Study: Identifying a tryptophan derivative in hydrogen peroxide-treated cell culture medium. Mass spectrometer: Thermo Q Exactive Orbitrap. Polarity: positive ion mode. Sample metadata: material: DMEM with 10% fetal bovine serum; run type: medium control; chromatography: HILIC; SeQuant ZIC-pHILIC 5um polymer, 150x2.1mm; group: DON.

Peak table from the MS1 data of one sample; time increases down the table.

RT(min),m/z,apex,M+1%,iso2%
19.02,130.059,1.2e5,-,-
19.02,212.038,9.3e4,-,-
19.02,228.195,4.4e4,-,-
19.02,301.231,3.9e4,-,-
19.02,84.067,3.7e4,-,-
19.04,147.209,5.7e4,-,-
19.06,154.123,2.3e5,-,-
19.06,366.213,1.7e5,9,-
19.06,136.100,5.5e4,-,-
19.06,149.119,3.7e4,-,-
19.09,147.145,3.1e5,-,-
19.09,102.092,1.2e5,-,-
19.09,99.092,1.2e5,-,-
19.09,127.073,4.0e4,-,-
19.13,128.071,1.2e5,-,-
19.15,130.060,7.4e4,-,-
19.15,212.040,6.9e4,-,-
19.22,406.690,6.1e4,-,-
19.26,147.144,8.1e4,-,-
19.52,142.938,8.9e4,-,-
19.54,124.041,9.3e4,-,-
19.59,175.162,8.3e4,-,-
19.65,175.076,1.8e5,-,-
19.70,142.948,4.4e4,-,-
19.74,175.161,3.5e5,-,-
19.77,186.133,4.2e4,-,-
19.81,175.077,3.3e5,-,-
19.86,125.038,1.2e5,-,-
19.86,202.921,6.5e4,-,-
19.86,197.008,4.2e4,-,-
19.88,419.314,5.9e4,-,-
19.90,174.992,1.2e5,-,-
19.92,175.244,8.8e4,-,-
19.94,175.202,3.9e4,-,-
19.97,116.071,3.1e5,-,-
19.97,165.067,5.3e4,-,-
19.97,136.062,4.1e4,-,-
19.99,184.130,4.8e5,-,-
19.99,197.100,4.5e5,6,-
19.99,185.171,3.5e5,-,-
19.99,219.108,3.3e5,8,-
19.99,386.205,1.6e5,-,-
19.99,180.044,1.3e5,-,-
19.99,122.084,1.2e5,-,-
19.99,396.214,1.1e5,-,-
19.99,186.133,9.6e4,-,-
19.99,70.066,7.6e4,-,-
19.99,254.091,7.4e4,-,-
19.99,238.114,6.8e4,-,-
19.99,359.238,5.9e4,-,-
19.99,349.229,3.6e4,-,-
20.01,185.080,3.7e5,-,-
20.01,182.023,4.2e4,-,-
20.01,237.080,4.0e4,-,-
20.03,212.039,6.8e4,-,-
20.05,229.116,2.1e5,-,-
20.05,219.082,1.2e5,-,-
20.05,166.980,3.9e4,-,-
20.05,276.073,3.7e4,-,-
20.07,175.077,4.1e5,7,-
20.07,207.109,2.5e5,-,-
20.07,138.105,2.1e5,-,-
20.07,158.092,2.1e5,-,-
20.07,112.087,8.1e4,-,-
20.07,229.090,7.5e4,-,-
20.07,136.103,7.5e4,-,-
20.07,212.150,6.8e4,-,-
20.07,264.100,4.4e4,-,-
20.07,128.082,3.8e4,-,-
20.07,75.076,3.7e4,-,-
20.10,130.097,3.7e5,5,-
20.10,174.992,1.1e5,-,-
20.10,166.064,5.9e4,-,-
20.10,248.122,4.3e4,-,-
20.12,185.082,3.0e5,-,-
20.12,167.103,1.1e5,-,-
20.14,127.098,1.4e5,-,-
20.18,175.159,1.2e5,-,-
20.20,138.105,1.6e5,-,-
20.25,166.046,3.8e4,-,-
20.27,124.041,9.3e4,-,-
20.29,185.082,1.9e5,-,-
20.31,175.077,2.4e5,-,-
20.31,212.151,5.8e4,-,-
20.49,175.078,1.2e5,-,-
20.49,185.082,8.9e4,-,-
20.72,124.041,1.1e5,-,-
20.74,122.006,1.0e5,-,-
20.79,75.056,5.9e4,-,-
20.95,212.038,4.9e4,-,-
20.98,133.097,3.9e4,-,-
21.21,212.040,4.4e4,-,-
21.37,145.108,2.2e5,-,-
21.39,124.041,8.9e4,-,-
21.57,118.098,1.1e5,-,-
21.69,121.958,4.3e4,-,-
21.83,141.051,3.3e5,-,-
21.83,157.028,3.7e4,-,-
21.85,114.092,3.7e5,-,-
21.97,292.141,3.8e4,-,-
